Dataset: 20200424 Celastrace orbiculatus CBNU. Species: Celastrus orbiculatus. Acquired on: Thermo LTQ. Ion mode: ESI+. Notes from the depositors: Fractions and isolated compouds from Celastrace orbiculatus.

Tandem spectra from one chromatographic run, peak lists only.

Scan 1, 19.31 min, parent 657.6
639.6 (1000), 621.6 (208), 443.5 (189), 449.4 (170), 595.7 (101), 429.4 (78), 603.5 (56), 469.4 (52), 301.2 (51), 425.4 (50), 613.6 (49), 513.5 (46), 473.5 (46), 387.2 (45), 495.4 (43), 371.1 (41), 428.8 (39), 445.5 (38), 215.1 (35), 433.3 (35), 431.4 (34), 233.5 (33)

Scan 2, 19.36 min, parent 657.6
639.5 (1000), 621.5 (172), 429.4 (115), 449.5 (96), 613.6 (86), 443.3 (85), 487.5 (79), 577.7 (69), 603.6 (68), 469.3 (67), 433.3 (57), 219.1 (55), 595.7 (44), 515.4 (42), 331.4 (40), 383.4 (40), 305.2 (40), 217.2 (38), 425.4 (36), 513.4 (33), 471.5 (31), 371.4 (30)

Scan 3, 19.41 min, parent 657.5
639.5 (1000), 621.5 (121), 425.5 (106), 595.4 (101), 449.4 (85), 443.4 (63), 613.5 (58), 469.5 (52), 261.2 (47), 353.5 (45), 431.7 (44), 513.5 (35), 515.4 (33), 429.4 (32), 313.1 (27), 407.7 (27), 249.1 (27), 317.6 (25), 243.6 (25), 371.4 (25), 479.4 (24), 231.2 (24)

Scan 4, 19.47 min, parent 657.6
639.7 (1000), 621.5 (226), 429.3 (138), 443.4 (88), 565.6 (87), 577.6 (80), 389.5 (78), 449.4 (76), 595.5 (70), 513.5 (64), 229.2 (52), 313.4 (51), 561.5 (47), 603.5 (47), 363.3 (47), 613.6 (44), 469.5 (42), 293.2 (42), 331.4 (39), 479.4 (38), 425.4 (38), 451.5 (38)

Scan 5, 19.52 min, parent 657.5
639.6 (1000), 621.5 (162), 429.4 (115), 613.7 (97), 425.5 (81), 443.5 (73), 449.4 (66), 515.3 (56), 513.3 (55), 531.6 (35), 565.5 (35), 293.4 (35), 595.7 (31), 437.3 (30), 237.3 (30), 487.4 (28), 375.5 (28), 275.3 (27), 301.4 (26), 469.5 (26), 263.3 (25), 365.5 (22)

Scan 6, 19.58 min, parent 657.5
639.6 (1000), 621.6 (231), 443.5 (149), 449.3 (101), 425.5 (98), 429.3 (80), 331.4 (63), 349.3 (61), 595.4 (50), 279.3 (48), 513.4 (46), 531.4 (46), 371.4 (45), 389.4 (41), 469.4 (37), 295.4 (37), 603.8 (35), 265.1 (32), 515.4 (32), 280.6 (32), 365.3 (32), 487.9 (32)

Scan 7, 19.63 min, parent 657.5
639.6 (1000), 621.6 (224), 443.4 (110), 413.2 (95), 531.4 (91), 429.5 (76), 513.5 (59), 469.5 (49), 477.5 (46), 313.4 (44), 213.4 (42), 595.6 (40), 471.7 (39), 209.1 (37), 425.6 (37), 275.3 (35), 449.3 (33), 285.2 (30), 451.4 (26), 289.2 (26), 269.2 (26), 319.4 (25)

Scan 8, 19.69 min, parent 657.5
639.6 (1000), 469.5 (143), 449.4 (135), 621.6 (133), 513.3 (86), 389.4 (67), 333.2 (58), 471.4 (56), 559.7 (53), 445.5 (50), 249.1 (50), 425.4 (47), 613.8 (47), 531.5 (43), 595.7 (39), 329.3 (39), 301.3 (39), 429.4 (39), 443.3 (37), 233.2 (37), 291.3 (36), 451.4 (35)

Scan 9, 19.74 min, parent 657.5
639.5 (1000), 621.7 (245), 603.6 (137), 449.4 (97), 429.5 (73), 463.5 (72), 269.2 (68), 317.2 (66), 583.5 (65), 443.5 (56), 377.5 (54), 513.8 (50), 293.4 (43), 505.6 (43), 375.1 (42), 595.6 (40), 573.8 (33), 307.2 (33), 455.4 (31), 341.6 (30), 613.7 (29), 489.4 (29)

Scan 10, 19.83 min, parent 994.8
657.6 (1000), 927.8 (866), 639.5 (773), 909.8 (615), 449.4 (418), 713.7 (377), 621.6 (371), 515.4 (88), 443.5 (74), 603.6 (68), 531.5 (64), 945.7 (61), 331.3 (58), 595.6 (49), 431.5 (47), 429.3 (46), 577.7 (45), 731.7 (38), 425.5 (36), 513.4 (34), 413.4 (31), 689.5 (30)

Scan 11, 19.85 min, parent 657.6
639.6 (1000), 621.6 (263), 443.4 (128), 595.6 (106), 449.4 (91), 429.5 (68), 233.0 (62), 613.8 (58), 451.5 (50), 425.5 (49), 513.5 (38), 257.3 (36), 301.3 (32), 369.3 (30), 433.5 (28), 331.2 (27), 317.1 (25), 469.6 (24), 415.6 (23), 329.2 (23), 409.6 (22), 319.3 (22)

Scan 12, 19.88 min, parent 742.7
657.5 (1000), 675.5 (678), 449.3 (306), 639.5 (169), 461.4 (137), 658.6 (66), 621.6 (51), 693.4 (35), 531.3 (35), 676.6 (28), 429.5 (27), 349.3 (26), 447.4 (26), 443.4 (22), 407.3 (21), 689.5 (21)

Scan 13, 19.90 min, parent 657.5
639.6 (1000), 621.6 (456), 497.5 (151), 449.4 (122), 595.6 (117), 443.5 (94), 613.6 (93), 577.6 (85), 603.6 (71), 515.2 (71), 265.2 (70), 487.5 (60), 425.4 (58), 331.2 (57), 479.3 (54), 429.5 (51), 451.4 (48), 405.5 (45), 327.3 (41), 411.4 (38), 469.4 (37), 343.2 (35)

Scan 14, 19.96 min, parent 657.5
639.5 (1000), 621.5 (257), 449.4 (187), 443.4 (154), 425.4 (86), 613.6 (82), 469.6 (74), 253.3 (64), 387.4 (57), 513.6 (54), 429.4 (53), 595.5 (51), 393.4 (51), 603.7 (50), 385.4 (47), 389.6 (47), 371.5 (45), 289.2 (45), 305.3 (43), 331.2 (42), 533.6 (42), 577.4 (42)

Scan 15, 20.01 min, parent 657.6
639.6 (1000), 621.6 (215), 449.4 (103), 429.5 (78), 515.3 (64), 443.4 (55), 425.3 (53), 389.3 (48), 577.5 (43), 263.4 (43), 387.5 (43), 451.5 (41), 613.6 (35), 595.6 (34), 533.6 (33), 303.1 (30), 257.1 (29), 495.3 (28), 463.5 (28), 229.2 (24), 391.4 (23), 329.4 (23)

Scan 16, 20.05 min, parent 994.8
657.6 (1000), 927.7 (893), 639.5 (881), 909.7 (682), 449.4 (570), 713.7 (552), 621.5 (429), 515.3 (123), 945.8 (100), 595.6 (62), 431.4 (58), 443.4 (57), 531.4 (56), 425.5 (55), 429.5 (51), 497.5 (50), 891.7 (49), 671.6 (48), 603.5 (42), 389.4 (41), 659.5 (36), 577.7 (36)

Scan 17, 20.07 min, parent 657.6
639.5 (1000), 621.5 (327), 443.3 (183), 449.5 (126), 425.4 (120), 613.5 (100), 429.5 (86), 329.3 (81), 595.6 (55), 235.2 (50), 577.5 (50), 565.5 (46), 513.4 (43), 487.6 (42), 241.2 (38), 505.6 (35), 301.5 (35), 389.3 (30), 393.5 (27), 495.5 (26), 279.4 (25), 277.3 (25)

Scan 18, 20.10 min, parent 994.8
657.5 (1000), 927.6 (936), 639.5 (840), 909.7 (743), 713.7 (506), 449.4 (459), 621.5 (369), 945.8 (123), 515.4 (88), 431.4 (74), 891.7 (70), 603.5 (66), 429.3 (61), 443.4 (61), 671.7 (55), 331.3 (55), 595.6 (53), 531.4 (53), 425.5 (49), 513.4 (49), 577.6 (48), 731.7 (45)

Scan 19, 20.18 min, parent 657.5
639.6 (1000), 621.6 (196), 449.4 (134), 443.3 (95), 603.4 (84), 595.5 (81), 425.5 (77), 389.4 (65), 469.5 (55), 613.8 (48), 577.6 (46), 319.3 (45), 445.4 (45), 429.4 (37), 495.5 (35), 399.4 (34), 353.5 (33), 529.4 (32), 487.4 (31), 547.6 (30), 503.4 (30), 451.4 (29)

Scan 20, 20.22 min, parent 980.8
657.6 (1000), 913.7 (858), 639.5 (766), 895.9 (555), 449.4 (553), 621.6 (464), 699.7 (440), 895.2 (111), 931.7 (101), 603.6 (73), 515.4 (67), 531.4 (62), 389.4 (56), 431.5 (55), 429.5 (54), 595.6 (53), 497.3 (52), 513.5 (47), 425.4 (44), 413.4 (44), 503.5 (42), 331.3 (37)

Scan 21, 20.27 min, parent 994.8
927.7 (1000), 657.6 (983), 639.5 (898), 909.8 (652), 449.3 (501), 713.6 (501), 621.6 (479), 515.5 (111), 945.7 (94), 443.4 (65), 603.5 (62), 429.5 (61), 577.6 (59), 601.4 (54), 431.4 (54), 671.7 (51), 531.6 (47), 909.1 (46), 405.5 (45), 331.3 (45), 595.6 (42), 425.4 (39)

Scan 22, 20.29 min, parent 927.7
909.8 (1000), 713.6 (217), 621.7 (130), 639.7 (117), 657.7 (96), 497.5 (65), 293.1 (49), 397.5 (36), 425.5 (36), 891.5 (35), 547.6 (31), 443.6 (30), 537.5 (29), 585.8 (29), 319.5 (21), 671.5 (21), 603.7 (21), 743.6 (21)

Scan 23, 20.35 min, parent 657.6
639.7 (1000), 621.6 (223), 429.4 (121), 515.5 (58), 425.4 (56), 335.3 (54), 603.5 (53), 613.4 (53), 443.5 (42), 561.4 (35), 413.3 (34), 241.0 (34), 387.2 (33), 239.3 (32), 407.4 (32), 301.4 (29), 595.7 (29), 565.6 (27), 513.6 (26), 495.7 (25), 555.3 (25), 389.4 (23)

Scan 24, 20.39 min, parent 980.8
913.7 (1000), 657.5 (990), 639.5 (811), 895.7 (591), 449.4 (490), 699.7 (444), 621.6 (403), 429.3 (101), 515.4 (99), 931.6 (90), 443.4 (63), 717.7 (53), 531.5 (48), 413.5 (45), 513.5 (42), 533.4 (41), 389.2 (40), 595.5 (40), 331.3 (39), 603.5 (37), 431.4 (36), 587.4 (35)

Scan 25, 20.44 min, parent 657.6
639.6 (1000), 595.5 (114), 621.5 (113), 449.2 (89), 429.5 (78), 387.5 (60), 443.5 (59), 265.1 (58), 513.3 (54), 353.4 (49), 531.5 (48), 219.2 (43), 307.4 (43), 425.3 (42), 277.3 (40), 273.3 (38), 188.9 (36), 327.4 (35), 473.5 (32), 577.6 (31), 331.5 (29), 242.1 (29)

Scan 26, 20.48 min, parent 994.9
657.6 (1000), 927.8 (905), 639.6 (834), 909.7 (684), 713.6 (531), 449.3 (480), 621.6 (442), 945.9 (100), 515.5 (75), 431.4 (70), 603.6 (58), 429.4 (58), 443.3 (52), 513.5 (46), 731.8 (45), 331.3 (45), 891.6 (44), 601.4 (41), 425.4 (39), 531.4 (39), 671.6 (37), 413.4 (35)

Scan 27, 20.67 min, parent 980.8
657.6 (1000), 913.8 (871), 639.6 (652), 895.7 (579), 449.4 (488), 699.7 (412), 621.5 (293), 931.8 (95), 515.4 (70), 443.4 (70), 913.2 (57), 531.5 (56), 603.5 (48), 429.5 (45), 533.6 (40), 331.3 (39), 497.4 (36), 613.6 (35), 425.3 (34), 699.1 (30), 595.7 (29), 389.4 (28)

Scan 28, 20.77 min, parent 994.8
657.6 (1000), 927.7 (901), 639.5 (847), 909.7 (665), 449.4 (544), 713.6 (436), 621.5 (416), 945.7 (140), 443.4 (105), 515.5 (86), 603.6 (83), 431.5 (65), 513.5 (61), 429.5 (50), 405.3 (50), 671.4 (49), 731.7 (49), 595.5 (48), 331.2 (44), 389.4 (43), 371.4 (39), 531.0 (37)

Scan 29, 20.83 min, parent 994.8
657.6 (1000), 927.7 (941), 639.6 (936), 909.7 (864), 449.3 (492), 621.6 (492), 713.6 (473), 603.6 (139), 515.4 (102), 945.8 (100), 443.5 (79), 531.5 (76), 331.1 (67), 595.6 (60), 451.4 (55), 431.4 (55), 425.4 (52), 731.5 (51), 689.5 (49), 479.6 (47), 429.4 (47), 659.5 (45)

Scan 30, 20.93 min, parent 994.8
657.5 (1000), 927.7 (961), 639.5 (757), 909.8 (583), 449.4 (550), 713.7 (349), 621.6 (264), 431.4 (107), 603.6 (104), 515.5 (99), 945.6 (89), 531.5 (73), 671.6 (50), 497.2 (49), 469.5 (49), 713.1 (48), 595.7 (46), 513.4 (45), 443.3 (44), 413.3 (43), 389.4 (41), 331.3 (38)
